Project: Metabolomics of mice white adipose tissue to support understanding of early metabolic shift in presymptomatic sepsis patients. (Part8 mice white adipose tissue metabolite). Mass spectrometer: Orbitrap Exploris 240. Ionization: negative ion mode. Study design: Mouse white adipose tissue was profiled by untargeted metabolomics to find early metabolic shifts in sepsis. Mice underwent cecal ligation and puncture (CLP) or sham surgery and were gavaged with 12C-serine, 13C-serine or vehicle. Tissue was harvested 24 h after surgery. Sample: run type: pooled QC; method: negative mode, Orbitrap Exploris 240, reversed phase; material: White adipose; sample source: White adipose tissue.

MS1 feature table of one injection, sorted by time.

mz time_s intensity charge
262.858 565 3.2e4 -
378.157 566 8.3e4 -
361.167 566 8.1e4 -
141.936 566 4.1e4 -
507.170 566 4.0e4 -
384.874 566 3.9e4 -
147.942 566 3.7e4 -
531.186 566 3.3e4 -
502.224 566 1.2e5 1
505.173 566 9.7e4 -
564.197 566 6.7e4 -
147.947 566 4.8e4 -
297.925 566 4.7e4 -
496.790 566 4.3e4 -
518.143 566 3.8e4 -
560.183 566 3.6e4 -
124.891 566 3.5e4 -
461.160 567 1.4e5 -
607.090 567 7.7e4 -
515.201 567 7.5e4 -
554.168 567 5.4e4 -
556.720 567 4.4e4 -
305.870 567 3.9e4 -
357.922 567 3.6e4 -
274.960 567 3.6e4 -
174.951 567 3.4e4 -
171.947 567 3.3e4 -
136.906 567 3.3e4 -
306.908 567 3.2e4 -
471.114 568 1.2e5 1
410.162 568 1.1e5 -
539.103 568 1.0e5 -
675.077 568 7.2e4 -
231.871 568 4.2e4 -
407.879 568 3.8e4 -
529.147 568 4.7e4 -
314.848 568 4.1e4 -
214.880 568 3.8e4 -
756.741 568 3.5e4 -
451.808 568 3.4e4 -
248.922 568 3.3e4 -
180.919 568 3.1e4 -
102.934 569 9.7e4 -
210.867 569 6.2e4 -
666.060 569 6.2e4 -
94.917 569 3.8e4 -
147.939 569 3.8e4 -
166.994 570 3.3e4 -
134.988 570 3.3e4 -
219.951 571 1.2e5 -
223.951 571 4.6e4 -
672.780 572 4.2e4 -
464.803 572 4.1e4 -
608.735 572 3.2e4 -
617.358 572 1.2e5 1
223.901 572 1.2e5 -
171.879 573 4.5e4 -
591.987 573 3.5e4 -
344.864 573 3.5e4 -
343.894 573 3.2e4 -
541.824 574 4.4e4 -
690.750 574 3.8e4 -
474.193 574 3.5e4 -
398.887 574 3.3e4 -
333.865 574 3.3e4 -
538.315 575 1.1e5 -
661.384 575 8.8e4 -
481.793 575 3.1e4 -
219.950 576 9.2e4 -
278.890 576 5.3e4 -
530.792 576 3.8e4 -
414.851 576 3.3e4 -
705.410 577 5.2e4 -
302.874 577 4.0e4 -
538.801 577 3.7e4 -
535.807 577 3.2e4 -
324.908 577 3.1e4 -
517.779 577 3.6e4 -
119.033 577 3.2e4 -
475.835 579 3.3e4 -
342.854 580 4.4e4 -
256.867 580 4.1e4 -
330.899 580 3.8e4 -
319.889 580 3.3e4 -
309.174 580 3.2e4 -
271.874 580 3.1e4 -
102.934 581 6.9e4 -
778.709 581 3.9e4 -
357.922 581 3.5e4 -
678.796 581 3.5e4 -
136.906 581 3.3e4 -
276.896 581 3.1e4 -
539.825 581 3.7e4 -
251.938 581 3.7e4 -
214.880 581 3.5e4 -
159.887 581 3.2e4 -
402.851 581 3.2e4 -
462.878 582 9.9e4 -
327.831 583 5.5e4 -
617.768 583 4.4e4 -
221.842 583 3.8e4 -
117.000 583 3.8e4 -
582.881 583 3.4e4 -
343.893 583 3.2e4 -
690.749 583 3.1e4 -
594.838 584 3.4e4 -
318.798 585 5.8e4 -
327.906 585 4.3e4 -
515.823 585 3.8e4 -
214.926 585 3.8e4 -
407.879 585 3.6e4 -
488.779 585 3.5e4 -
276.896 585 3.4e4 -
178.904 585 3.3e4 -
355.849 586 4.4e4 -
860.677 586 3.5e4 -
468.816 586 3.2e4 -
219.951 587 9.7e4 -
83.931 587 6.7e4 -
241.914 587 5.9e4 -
127.942 587 5.6e4 -
556.817 587 5.2e4 -
136.892 587 4.9e4 -
182.902 587 4.2e4 -
216.870 587 3.6e4 -
284.878 587 3.6e4 -
344.864 587 3.3e4 -
365.884 587 3.2e4 -
260.902 587 3.1e4 -
511.828 587 6.7e4 -
263.866 587 4.4e4 -
630.765 587 3.4e4 -
793.691 588 3.9e4 -
305.870 588 3.8e4 -
522.777 588 3.3e4 -
394.817 588 3.3e4 -
464.803 589 4.3e4 -
214.880 589 3.6e4 -
518.831 589 3.5e4 -
519.778 589 3.6e4 -
483.792 589 3.2e4 -
260.917 590 5.0e4 -
209.919 590 4.4e4 -
274.960 590 4.0e4 -
312.837 591 4.9e4 -
530.792 591 3.4e4 -
355.849 592 4.2e4 -
690.750 592 3.6e4 -
308.864 592 3.6e4 -
204.897 592 3.2e4 -
306.859 593 3.4e4 -
102.934 593 8.9e4 -
191.932 593 5.6e4 -
672.780 593 3.6e4 -
146.884 593 3.4e4 -
147.935 593 3.2e4 -
266.896 594 4.4e4 -
860.677 594 3.5e4 -
218.952 595 3.8e4 -
594.838 595 3.5e4 -
608.736 595 4.5e4 -
320.834 595 3.4e4 -
162.933 595 3.4e4 -
407.879 595 3.3e4 -
414.851 596 3.7e4 -
121.923 597 4.3e4 -
365.884 597 4.0e4 -
259.872 597 3.5e4 -
205.883 597 5.7e4 -
496.790 597 4.0e4 -
539.825 597 3.6e4 -
454.135 597 3.5e4 -
102.934 598 7.4e4 -
398.887 598 3.6e4 -
187.098 598 3.2e4 -
132.923 598 3.1e4 -
535.808 598 3.1e4 -
314.848 599 4.2e4 -
417.848 599 3.4e4 -
673.742 599 3.4e4 -
619.017 599 7.5e4 -
394.817 599 3.5e4 -
477.779 599 3.2e4 -
236.879 599 3.2e4 -
175.962 600 6.0e4 -
308.864 600 4.9e4 -
390.872 600 4.8e4 -
579.812 600 4.2e4 -
324.908 600 4.1e4 -
285.853 600 3.5e4 -
223.901 601 1.1e5 -
466.796 601 3.2e4 -
481.793 601 3.1e4 -
588.331 601 8.3e4 -
178.904 601 3.6e4 -
192.890 601 3.3e4 -
407.187 602 1.6e5 -
564.331 602 1.6e5 1
485.131 602 5.4e4 -
553.118 602 5.4e4 -
573.789 602 4.3e4 -
518.831 602 3.8e4 -
166.994 602 3.7e4 -
219.951 603 9.0e4 -
475.175 603 5.1e4 -
424.178 603 4.7e4 -
616.768 603 3.8e4 -
621.106 603 3.7e4 -
102.934 603 6.9e4 -
341.076 603 6.8e4 -
380.069 603 4.6e4 -
576.862 603 3.5e4 -
390.098 604 7.1e4 -
480.811 604 5.0e4 -
598.854 604 4.8e4 -
343.893 604 4.0e4 -
271.874 604 3.5e4 -
293.179 604 3.3e4 -
241.914 604 4.6e4 -
119.033 604 3.7e4 -
330.827 604 3.3e4 -
669.750 605 4.3e4 -
274.960 605 4.0e4 -
517.779 605 3.7e4 -
176.949 605 3.6e4 -
228.897 605 3.5e4 -
793.690 605 3.5e4 -
450.842 605 3.4e4 -
223.901 606 1.0e5 -
131.944 606 4.2e4 -
496.790 606 4.1e4 -
357.922 606 3.6e4 -
216.870 606 3.3e4 -
314.848 607 3.9e4 -
617.767 608 4.0e4 -
189.889 608 3.7e4 -
327.906 608 3.6e4 -
525.773 608 3.2e4 -
100.953 608 4.2e4 -
276.896 608 4.0e4 -
124.891 608 3.2e4 -
756.740 609 4.1e4 -
333.865 609 3.7e4 -
860.678 609 3.3e4 -
191.946 609 3.3e4 -
474.781 610 4.5e4 -
519.778 610 4.2e4 -
325.907 610 4.0e4 -
538.826 610 3.4e4 -
251.914 610 3.2e4 -
474.192 610 4.4e4 -
186.934 610 3.8e4 -
530.792 610 3.5e4 -
248.922 610 3.5e4 -
223.951 610 3.4e4 -
790.696 610 3.3e4 -
102.934 612 8.5e4 -
238.858 612 4.3e4 -
158.893 612 3.9e4 -
616.768 612 3.3e4 -
264.889 612 3.5e4 -
426.829 613 4.2e4 -
132.923 613 3.4e4 -
477.778 613 3.3e4 -
635.755 613 3.2e4 -
320.833 613 3.2e4 -
178.904 614 4.2e4 -
306.860 614 3.5e4 -
261.900 614 3.4e4 -
256.868 614 3.2e4 -
204.897 614 3.2e4 -
141.868 614 3.2e4 -
319.890 614 3.1e4 -
673.742 615 3.9e4 -
149.004 615 3.7e4 -
678.796 615 3.6e4 -
394.818 615 3.5e4 -
365.884 615 3.4e4 -
384.874 616 4.5e4 -
136.906 616 4.1e4 -
393.894 616 4.7e4 -
174.926 616 4.3e4 -
165.894 616 3.8e4 -
174.951 616 3.6e4 -
357.922 616 3.4e4 -
271.874 616 3.2e4 -
124.891 617 4.3e4 -
141.936 617 3.8e4 -
343.893 617 3.7e4 -
611.717 617 3.7e4 -
426.103 617 3.1e4 -
552.775 618 3.3e4 -
100.953 618 3.9e4 -
130.984 618 3.7e4 -
667.705 618 3.5e4 -
403.849 618 3.4e4 -
219.951 619 9.7e4 -
468.816 620 4.2e4 -
790.695 620 4.1e4 -
251.914 620 3.9e4 -
228.897 620 3.6e4 -
262.858 620 3.5e4 -
164.896 620 3.5e4 -
89.941 620 3.3e4 -
530.792 620 4.1e4 -
488.779 620 3.5e4 -
209.919 621 5.2e4 -
83.931 621 4.7e4 -
259.872 621 3.7e4 -
171.947 621 3.3e4 -
102.934 622 7.7e4 -
263.866 622 4.5e4 -
398.887 622 3.7e4 -
452.923 622 3.9e4 -
507.876 624 4.1e4 -
204.897 625 3.3e4 -
673.742 625 3.2e4 -
102.933 626 8.5e4 -
132.923 626 3.5e4 -
299.259 626 3.4e4 -
622.761 626 6.6e4 -
860.678 626 4.7e4 -
147.942 626 3.4e4 -
186.934 626 3.3e4 -
314.848 626 3.3e4 -
748.724 626 3.2e4 -
408.843 626 3.1e4 -
256.867 627 4.4e4 -
557.871 627 4.0e4 -
394.818 627 3.7e4 -
372.901 627 3.6e4 -
538.826 627 3.5e4 -
285.853 627 3.4e4 -
214.880 627 3.2e4 -
266.896 628 4.8e4 -
535.807 628 3.5e4 -
517.779 628 3.4e4 -
348.839 628 3.9e4 -
146.884 628 3.7e4 -
407.879 628 3.6e4 -
330.899 628 3.3e4 -
223.901 629 1.2e5 -
384.935 629 6.1e4 -
522.776 629 3.6e4 -
766.695 629 3.5e4 -
305.870 629 3.4e4 -
404.954 629 3.5e4 -
539.826 629 3.5e4 -
119.033 629 3.2e4 -
690.750 630 3.8e4 -
102.957 630 3.6e4 -
248.922 631 3.6e4 -
793.691 631 4.7e4 -
186.888 631 3.1e4 -
544.819 632 3.9e4 -
679.706 632 3.4e4 -
346.864 633 4.2e4 -
355.849 633 4.1e4 -
302.874 633 3.4e4 -
450.841 633 3.2e4 -
257.920 634 4.7e4 -
337.876 634 4.0e4 -
202.929 634 3.4e4 -
228.897 635 3.6e4 -
469.284 636 1.9e5 1
539.826 636 3.3e4 -
127.942 637 6.1e4 -
174.926 637 5.1e4 -
131.944 637 4.2e4 -
218.952 637 3.4e4 -
102.934 637 8.6e4 -
176.949 637 4.9e4 -
778.711 637 3.8e4 -
147.942 637 3.1e4 -
338.874 638 4.3e4 -
464.164 638 3.5e4 -
403.849 638 3.3e4 -
535.807 638 3.2e4 -
426.103 639 5.0e4 -
320.834 639 3.9e4 -
173.876 639 3.8e4 -
530.792 639 3.5e4 -
124.891 639 3.4e4 -
756.740 639 3.4e4 -
414.851 639 3.5e4 -
394.818 639 3.3e4 -
158.939 641 5.5e4 -
285.853 641 3.7e4 -
171.947 641 3.6e4 -
191.946 641 3.4e4 -
206.855 641 5.4e4 -
669.750 642 4.8e4 -
189.889 642 3.5e4 -
324.908 643 3.2e4 -
744.784 643 3.1e4 -
513.311 643 1.3e5 1
294.880 643 4.9e4 -
594.837 643 3.8e4 -
126.905 643 3.4e4 -
223.901 644 1.2e5 -
